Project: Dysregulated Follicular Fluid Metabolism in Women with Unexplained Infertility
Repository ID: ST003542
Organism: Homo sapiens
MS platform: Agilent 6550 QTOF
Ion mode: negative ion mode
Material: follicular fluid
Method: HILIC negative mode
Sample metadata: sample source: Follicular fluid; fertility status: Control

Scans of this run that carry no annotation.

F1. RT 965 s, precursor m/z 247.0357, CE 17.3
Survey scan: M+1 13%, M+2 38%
above 25% of base peak | 127.030, 149.967, 162.997, 175.043
5-25% | 210.967

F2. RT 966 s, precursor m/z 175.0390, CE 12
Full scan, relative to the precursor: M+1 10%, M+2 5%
above 25% of base peak | 101.005, 119.012, 175.037
5-25% | 101.928, 107.025, 115.980, 120.011, 134.973, 138.920, 140.935, 143.014, 146.030, 154.944, 156.939
below 5% | 102.982, 134.007, 145.031, 159.891

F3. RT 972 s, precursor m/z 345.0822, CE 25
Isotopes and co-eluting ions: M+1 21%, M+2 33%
above 25% of base peak | 119.013, 121.021, 253.034, 291.094, 345.084
5-25% | 118.024, 169.980, 187.074, 211.057, 220.938, 243.015, 247.087, 248.966, 254.035, 274.074, 278.986, 291.052, 330.135

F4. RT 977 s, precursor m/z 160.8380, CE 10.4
above 25% of base peak | 118.021, 118.039, 160.837
5-25% | 119.033

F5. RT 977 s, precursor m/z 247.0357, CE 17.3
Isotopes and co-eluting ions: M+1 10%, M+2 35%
above 25% of base peak | 122.049, 218.991

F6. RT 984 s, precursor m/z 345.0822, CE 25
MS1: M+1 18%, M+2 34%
above 25% of base peak | 119.015, 211.046, 345.079
5-25% | 101.002, 118.024, 120.015, 143.076, 163.112, 172.881, 198.036, 201.062, 224.030, 236.989, 237.033, 254.909, 294.902, 303.114, 337.341

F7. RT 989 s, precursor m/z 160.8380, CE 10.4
above 25% of base peak | 160.838
5-25% | 118.024, 146.941

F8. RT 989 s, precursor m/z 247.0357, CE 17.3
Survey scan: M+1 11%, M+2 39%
above 25% of base peak | 129.067, 162.015, 175.032, 186.009, 217.084

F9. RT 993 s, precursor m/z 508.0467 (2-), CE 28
above 25% of base peak | 840.135, 841.137
5-25% | 294.550, 365.422, 405.568, 419.564, 420.067, 420.565, 421.069, 768.152, 795.139, 796.149, 811.135, 812.136, 839.129, 840.977, 841.082, 842.140

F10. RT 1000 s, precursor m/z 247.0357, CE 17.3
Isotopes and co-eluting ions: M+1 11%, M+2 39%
above 25% of base peak | 162.835, 175.031, 176.045, 179.990, 192.104, 192.968, 228.981
5-25% | 162.010, 176.919, 184.025, 187.045, 205.834, 219.162

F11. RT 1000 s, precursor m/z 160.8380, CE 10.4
above 25% of base peak | 118.026, 160.840
5-25% | 119.013, 149.060

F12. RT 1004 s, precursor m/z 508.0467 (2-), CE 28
above 25% of base peak | 420.069, 840.136, 841.141
5-25% | 118.025, 366.563, 382.470, 420.016, 420.567, 421.074, 796.147, 812.141, 842.132
below 5% | 200.992, 361.528, 768.163, 811.112, 839.118, 839.992

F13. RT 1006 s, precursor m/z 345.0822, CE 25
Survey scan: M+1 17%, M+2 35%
above 25% of base peak | 119.013, 120.020, 345.080
5-25% | 107.034, 121.012, 121.024, 130.983, 138.023, 164.998, 212.061, 237.014, 241.016, 245.090, 253.031, 263.977, 278.984, 291.100, 303.109

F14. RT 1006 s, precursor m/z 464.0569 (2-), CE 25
above 25% of base peak | 130.989, 335.970, 382.506, 405.020, 405.566, 420.069, 840.136, 841.133, 842.139
5-25% | 113.017, 144.995, 170.971, 263.531, 355.265, 358.265, 466.298, 740.099, 840.036

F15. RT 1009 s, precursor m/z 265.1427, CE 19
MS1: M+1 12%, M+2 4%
above 25% of base peak | 265.142
5-25% | 101.021, 111.006, 119.014, 154.997, 196.013, 232.059
below 5% | 112.011, 113.021, 150.876, 165.007, 176.977, 180.140, 190.010, 198.973, 208.038, 219.095, 239.042

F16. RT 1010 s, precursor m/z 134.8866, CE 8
above 25% of base peak | 100.924, 101.922, 110.024, 116.002

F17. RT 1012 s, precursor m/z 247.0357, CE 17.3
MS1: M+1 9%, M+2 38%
above 25% of base peak | 130.030, 137.990, 154.901, 154.936, 192.954, 194.049, 194.957, 200.991, 228.965, 228.980
5-25% | 134.035, 142.057, 152.042, 178.991, 226.978, 230.110

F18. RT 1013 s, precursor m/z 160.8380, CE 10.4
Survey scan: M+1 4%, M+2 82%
above 25% of base peak | 118.017, 119.029, 160.839
5-25% | 119.002, 135.025, 136.917, 145.876
below 5% | 115.036

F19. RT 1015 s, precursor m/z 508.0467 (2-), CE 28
above 25% of base peak | 840.137, 841.140
5-25% | 350.405, 351.316, 355.068, 406.070, 406.569, 420.067, 420.569, 421.070, 797.162, 811.130, 812.138, 840.004, 842.142
below 5% | 145.044, 421.581, 839.126

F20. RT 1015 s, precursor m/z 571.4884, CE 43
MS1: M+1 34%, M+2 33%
above 25% of base peak | 119.014, 125.088, 187.098, 249.166, 256.017, 258.972, 265.139, 269.981, 272.963, 324.058, 350.058, 350.953, 395.025, 426.907, 471.020, 486.953, 516.265, 527.070

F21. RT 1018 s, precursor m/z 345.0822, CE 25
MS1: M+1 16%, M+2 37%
above 25% of base peak | 119.014, 120.011, 145.045, 253.034
5-25% | 115.048, 115.081, 120.042, 143.052, 151.035, 159.963, 183.991, 186.979, 225.051, 245.094, 256.971, 264.980, 268.968, 302.067

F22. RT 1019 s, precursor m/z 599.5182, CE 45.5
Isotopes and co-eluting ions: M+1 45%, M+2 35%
above 25% of base peak | 119.008, 129.863, 198.012, 220.995, 221.011, 240.990, 249.017, 253.002, 255.229, 290.003, 293.164, 335.984, 369.171, 396.995, 404.970, 433.186, 477.161, 522.961

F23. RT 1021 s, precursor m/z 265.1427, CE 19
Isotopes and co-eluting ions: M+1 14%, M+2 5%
above 25% of base peak | 265.143
below 5% | 111.008, 115.036, 121.020, 130.015, 130.027, 163.027, 163.067, 164.975, 173.005, 203.856, 216.982, 222.131, 223.024, 225.082, 232.047, 239.064, 240.968

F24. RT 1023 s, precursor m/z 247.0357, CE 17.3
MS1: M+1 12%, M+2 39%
above 25% of base peak | 108.017, 140.996, 146.954, 159.992, 168.975, 175.040, 203.836, 206.984, 213.040, 229.993
5-25% | 114.861, 198.993

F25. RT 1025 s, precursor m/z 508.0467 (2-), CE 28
above 25% of base peak | 420.066, 840.135, 841.140
5-25% | 118.028, 355.066, 398.070, 406.570, 420.504, 420.567, 421.017, 421.070, 486.560, 796.149, 811.142, 812.140, 839.127, 839.980, 842.139

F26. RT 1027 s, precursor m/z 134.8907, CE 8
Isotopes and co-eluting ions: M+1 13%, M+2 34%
above 25% of base peak | 134.890
5-25% | 100.909

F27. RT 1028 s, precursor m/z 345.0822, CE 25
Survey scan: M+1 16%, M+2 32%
above 25% of base peak | 115.044, 119.014, 245.096, 247.088, 266.979, 345.078
5-25% | 107.060, 118.987, 127.987, 134.015, 143.074, 145.040, 155.908, 171.083, 175.898, 188.984, 236.020, 291.093

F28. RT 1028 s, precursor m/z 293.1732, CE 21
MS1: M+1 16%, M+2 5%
above 25% of base peak | 221.148, 293.170
5-25% | 119.011, 120.966, 136.084, 172.086, 175.038, 183.009, 206.124, 217.089, 220.139, 220.168, 224.073, 228.981, 236.096, 236.958, 237.027, 237.093

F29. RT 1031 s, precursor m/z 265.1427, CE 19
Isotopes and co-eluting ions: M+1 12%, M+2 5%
above 25% of base peak | 265.142
5-25% | 102.958, 110.980
below 5% | 111.005, 111.077, 128.988, 171.091, 179.132, 221.140, 226.983

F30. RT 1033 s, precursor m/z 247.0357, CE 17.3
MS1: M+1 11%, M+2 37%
above 25% of base peak | 132.984, 149.081, 162.011, 204.035, 204.134, 210.954, 217.991, 228.981

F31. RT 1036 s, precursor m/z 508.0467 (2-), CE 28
above 25% of base peak | 420.067, 840.137, 841.143, 842.146
5-25% | 118.025, 297.149, 301.517, 348.542, 399.071, 419.557, 419.992, 420.505, 420.570, 421.076, 796.134, 811.127, 812.142, 840.045

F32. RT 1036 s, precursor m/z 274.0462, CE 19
above 25% of base peak | 105.031, 195.127, 202.047, 213.040
5-25% | 113.003, 119.012, 141.005, 158.944, 168.076, 202.995, 203.055, 214.912, 217.094, 235.027, 241.162, 254.994, 257.914, 258.882

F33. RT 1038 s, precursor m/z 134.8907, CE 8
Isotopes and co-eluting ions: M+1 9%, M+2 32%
above 25% of base peak | 100.919, 134.890
5-25% | 106.996
below 5% | 100.126, 113.993

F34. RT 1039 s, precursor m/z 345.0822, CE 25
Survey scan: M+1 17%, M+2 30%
above 25% of base peak | 101.054, 118.025, 119.011, 120.014, 145.036, 163.039, 245.088, 252.981, 253.037, 288.960, 291.076, 305.986, 345.084
5-25% | 136.034, 169.029, 260.045, 274.082, 327.968

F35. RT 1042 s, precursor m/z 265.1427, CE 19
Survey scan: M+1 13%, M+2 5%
above 25% of base peak | 265.142
5-25% | 107.046, 111.005, 119.029, 137.048, 154.996, 156.998, 240.028
below 5% | 128.988, 132.985, 147.001, 223.041, 233.062, 236.979

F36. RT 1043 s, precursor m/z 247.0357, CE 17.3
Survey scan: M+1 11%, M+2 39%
above 25% of base peak | 130.862, 155.987, 175.044, 176.042, 184.980, 210.967
5-25% | 116.996, 175.976, 177.087

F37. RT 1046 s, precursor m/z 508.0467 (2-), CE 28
above 25% of base peak | 420.070, 840.138, 841.136
5-25% | 118.027, 130.986, 199.093, 297.149, 382.544, 406.074, 406.572, 408.171, 420.567, 811.132, 812.142, 839.133, 841.074, 842.146, 843.096

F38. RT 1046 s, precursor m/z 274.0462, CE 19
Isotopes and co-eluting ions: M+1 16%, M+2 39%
above 25% of base peak | 108.982, 119.014, 130.055, 141.071, 179.990, 202.050, 210.010, 215.016, 255.994, 258.076
5-25% | 116.922, 119.981, 174.055, 177.959, 184.034, 202.026, 210.036, 256.992

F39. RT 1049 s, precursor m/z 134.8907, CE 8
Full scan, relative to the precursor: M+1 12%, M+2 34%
above 25% of base peak | 134.891
5-25% | 100.922, 101.927
below 5% | 106.996

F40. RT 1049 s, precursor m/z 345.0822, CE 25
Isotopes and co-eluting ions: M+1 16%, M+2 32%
above 25% of base peak | 101.059, 118.006, 119.012, 120.014, 134.021, 157.050, 192.998, 237.038, 245.089, 253.031, 291.095, 345.082
5-25% | 121.024, 168.040, 199.032, 228.985, 257.037, 303.108

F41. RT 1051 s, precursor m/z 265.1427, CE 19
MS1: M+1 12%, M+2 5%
above 25% of base peak | 265.142
5-25% | 111.005, 111.068, 112.009, 185.023
below 5% | 111.017, 115.036, 137.002, 181.042, 186.052, 196.984, 201.066, 205.120, 216.986, 219.899, 232.057

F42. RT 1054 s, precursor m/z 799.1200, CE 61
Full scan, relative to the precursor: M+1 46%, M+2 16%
above 25% of base peak | 528.073, 529.079, 604.105, 605.105
5-25% | 107.035, 209.039, 232.266, 243.982, 262.024, 290.028, 356.072, 484.080, 575.098, 576.101, 606.116, 682.131, 711.144, 712.135

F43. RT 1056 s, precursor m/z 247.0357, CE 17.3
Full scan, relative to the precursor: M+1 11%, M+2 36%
above 25% of base peak | 110.984, 136.974, 175.040, 178.987, 228.923, 228.962
5-25% | 111.005, 130.985, 189.996, 218.907

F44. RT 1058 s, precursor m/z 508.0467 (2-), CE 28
above 25% of base peak | 420.066, 420.569, 840.137, 841.143
5-25% | 120.850, 146.018, 289.551, 356.511, 419.568, 422.062, 429.077, 429.585, 490.796, 812.144, 840.025, 840.590, 842.088, 842.139

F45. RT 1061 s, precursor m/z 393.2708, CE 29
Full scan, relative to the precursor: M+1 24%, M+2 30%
above 25% of base peak | 100.038, 119.014, 214.996, 218.966, 219.043, 224.874, 239.064, 249.001, 250.007, 251.005, 254.984, 286.961, 290.977, 294.036, 312.980, 320.004, 329.983, 339.198

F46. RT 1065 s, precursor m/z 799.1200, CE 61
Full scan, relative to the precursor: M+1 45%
above 25% of base peak | 528.075, 604.105, 605.105
5-25% | 118.024, 209.069, 238.047, 246.038, 290.018, 398.077, 429.079, 444.102, 529.081, 575.043, 575.102, 576.114, 683.133, 711.131, 712.138

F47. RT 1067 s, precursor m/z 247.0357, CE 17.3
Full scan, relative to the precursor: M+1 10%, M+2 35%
above 25% of base peak | 102.034, 147.002, 196.901, 199.987
5-25% | 119.012, 152.997

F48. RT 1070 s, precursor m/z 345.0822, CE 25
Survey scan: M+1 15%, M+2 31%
above 25% of base peak | 115.051, 119.013, 181.048, 225.034, 237.026, 253.032, 274.875, 345.084
5-25% | 129.052, 153.024, 209.047, 228.986, 245.075, 254.036, 291.082, 292.885, 311.171, 330.888

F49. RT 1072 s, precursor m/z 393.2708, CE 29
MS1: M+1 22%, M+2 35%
above 25% of base peak | 146.975, 149.096, 150.013, 238.033, 252.015, 282.028, 287.020, 293.988, 336.977, 339.175
5-25% | 221.964, 357.254, 372.994, 374.995

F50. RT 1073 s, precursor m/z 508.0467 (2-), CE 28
above 25% of base peak | 420.069, 840.135, 841.141
5-25% | 112.980, 121.013, 245.164, 355.309, 384.076, 405.574, 420.566, 755.095, 811.133, 812.102, 812.139, 839.999, 840.055, 842.140, 843.151

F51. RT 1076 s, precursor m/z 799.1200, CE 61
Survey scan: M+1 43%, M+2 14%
above 25% of base peak | 528.075, 604.104, 605.109
5-25% | 118.028, 134.021, 209.062, 290.026, 380.062, 529.081, 547.062, 575.100, 576.111, 604.005, 606.116, 618.089, 683.143, 711.147, 712.151

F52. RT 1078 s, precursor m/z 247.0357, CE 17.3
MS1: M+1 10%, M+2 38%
above 25% of base peak | 172.026, 175.020, 188.999, 199.018

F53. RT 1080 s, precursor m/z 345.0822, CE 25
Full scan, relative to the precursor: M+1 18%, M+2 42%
above 25% of base peak | 119.014, 245.089, 345.081
5-25% | 111.005, 118.025, 121.011, 164.078, 170.995, 190.035, 197.043, 211.055, 248.968, 261.011, 291.092, 292.870, 320.102, 326.991, 328.190

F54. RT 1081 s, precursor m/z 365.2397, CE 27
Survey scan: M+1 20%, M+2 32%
above 25% of base peak | 117.028, 140.988, 186.037, 205.155, 216.971, 228.986, 238.042, 254.065, 259.028, 281.988, 284.978, 305.970, 306.946, 310.147, 325.984, 338.135, 365.235
5-25% | 254.031

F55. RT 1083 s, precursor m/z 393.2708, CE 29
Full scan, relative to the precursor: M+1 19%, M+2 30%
above 25% of base peak | 130.083, 165.067, 165.090, 210.997, 216.986, 247.985, 339.192, 347.061, 353.977
5-25% | 111.993, 211.042, 218.982, 252.983, 266.313, 292.837, 376.980, 379.994

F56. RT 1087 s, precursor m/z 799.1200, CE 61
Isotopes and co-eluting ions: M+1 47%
above 25% of base peak | 528.075, 604.106, 605.108
5-25% | 107.033, 209.066, 260.914, 290.029, 393.049, 424.054, 485.093, 529.075, 576.110, 591.109, 606.105, 682.139, 683.149, 710.130, 713.150

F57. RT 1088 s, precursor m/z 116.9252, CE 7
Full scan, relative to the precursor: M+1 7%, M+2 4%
above 25% of base peak | 116.925
5-25% | 100.905, 100.923

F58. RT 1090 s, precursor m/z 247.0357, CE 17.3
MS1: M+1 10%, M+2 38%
above 25% of base peak | 144.002, 168.984

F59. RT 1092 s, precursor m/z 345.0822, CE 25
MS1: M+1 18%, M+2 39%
above 25% of base peak | 119.014, 120.011, 145.049, 146.049, 219.967, 222.052, 246.090, 253.033, 279.993, 310.040, 345.083
5-25% | 179.019, 237.038, 254.037, 256.975, 264.980, 301.123, 310.163

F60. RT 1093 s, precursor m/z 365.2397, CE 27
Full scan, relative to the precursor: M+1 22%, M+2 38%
above 25% of base peak | 120.040, 132.024, 154.991, 183.011, 202.035, 205.150, 228.981, 277.056, 292.158, 293.069, 299.940, 299.971, 308.020, 322.014, 340.977, 345.998, 348.041, 348.971

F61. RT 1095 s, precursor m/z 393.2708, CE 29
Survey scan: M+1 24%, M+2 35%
above 25% of base peak | 116.927, 130.965, 154.988, 225.992, 237.991, 306.989, 314.959, 354.967, 373.978
5-25% | 100.931, 190.899, 249.055, 254.981, 265.995, 266.993, 351.310, 356.991, 372.988

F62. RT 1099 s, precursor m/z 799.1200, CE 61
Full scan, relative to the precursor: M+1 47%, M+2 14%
above 25% of base peak | 528.072, 604.101, 605.107
5-25% | 118.026, 209.066, 355.047, 424.046, 528.010, 529.076, 530.077, 576.107, 605.057, 606.108, 682.136, 683.136, 710.129, 711.145, 712.141

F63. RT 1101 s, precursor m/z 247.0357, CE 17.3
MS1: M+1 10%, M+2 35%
above 25% of base peak | 109.521, 148.045, 160.498, 189.986

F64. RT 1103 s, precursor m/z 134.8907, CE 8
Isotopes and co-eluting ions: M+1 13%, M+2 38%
above 25% of base peak | 100.923, 134.891

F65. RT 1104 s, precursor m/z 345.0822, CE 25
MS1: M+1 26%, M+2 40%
above 25% of base peak | 115.048, 119.010, 217.001, 225.036, 253.032, 309.042, 319.069, 345.081
5-25% | 120.015, 168.985, 192.983, 210.986, 219.007, 245.094, 273.020, 274.876, 284.972, 292.879

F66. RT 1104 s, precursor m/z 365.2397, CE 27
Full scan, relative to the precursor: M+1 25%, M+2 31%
above 25% of base peak | 119.006, 125.052, 142.053, 164.003, 173.138, 175.026, 180.045, 198.974, 202.987, 205.155, 217.022, 238.047, 254.109, 261.990, 264.985, 275.871, 328.965
5-25% | 293.147

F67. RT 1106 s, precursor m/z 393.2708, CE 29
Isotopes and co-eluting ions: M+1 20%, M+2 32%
above 25% of base peak | 112.977, 165.026, 165.101, 203.006, 233.002, 253.079, 269.994, 274.968, 276.970, 292.223, 293.994, 327.997, 328.997, 334.967, 353.984, 356.971, 374.988
5-25% | 339.192

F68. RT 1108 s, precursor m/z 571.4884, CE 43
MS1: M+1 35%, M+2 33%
above 25% of base peak | 106.920, 157.085, 170.984, 203.051, 275.980, 287.245, 296.987, 315.979, 326.054, 339.154, 345.941, 386.997, 452.968, 479.992, 527.062, 528.081, 529.076, 551.324

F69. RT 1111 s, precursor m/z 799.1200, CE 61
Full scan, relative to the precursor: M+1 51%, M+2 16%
above 25% of base peak | 528.074, 604.102, 605.109
5-25% | 106.024, 107.033, 118.025, 168.040, 209.065, 290.023, 355.064, 484.077, 529.070, 530.080, 576.112, 603.094, 606.111, 683.144, 711.142

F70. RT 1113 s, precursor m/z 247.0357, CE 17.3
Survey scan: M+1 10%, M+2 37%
above 25% of base peak | 147.001, 161.983, 175.044, 228.978

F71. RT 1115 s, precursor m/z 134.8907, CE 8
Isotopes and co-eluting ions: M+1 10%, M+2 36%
above 25% of base peak | 134.891
below 5% | 109.040

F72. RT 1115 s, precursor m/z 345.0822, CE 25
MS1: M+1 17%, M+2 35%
above 25% of base peak | 119.013, 199.992, 217.096, 328.973, 345.079
5-25% | 120.010, 120.996, 142.984, 195.998, 200.096, 203.027, 218.044, 225.041, 245.090, 253.028, 264.985, 281.018, 326.966

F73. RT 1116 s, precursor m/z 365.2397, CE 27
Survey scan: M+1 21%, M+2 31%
above 25% of base peak | 105.006, 144.073, 149.084, 159.002, 170.988, 179.136, 192.987, 203.003, 205.155, 242.012, 260.993, 262.032, 297.983, 306.982, 331.243, 334.088, 344.963, 344.998

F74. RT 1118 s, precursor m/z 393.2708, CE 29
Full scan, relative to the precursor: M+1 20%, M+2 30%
above 25% of base peak | 167.057, 171.995, 177.983, 193.148, 239.010, 250.983, 254.142, 256.965, 262.012, 268.980, 280.959, 302.067, 302.968, 306.976, 315.997, 334.030, 353.951, 356.978
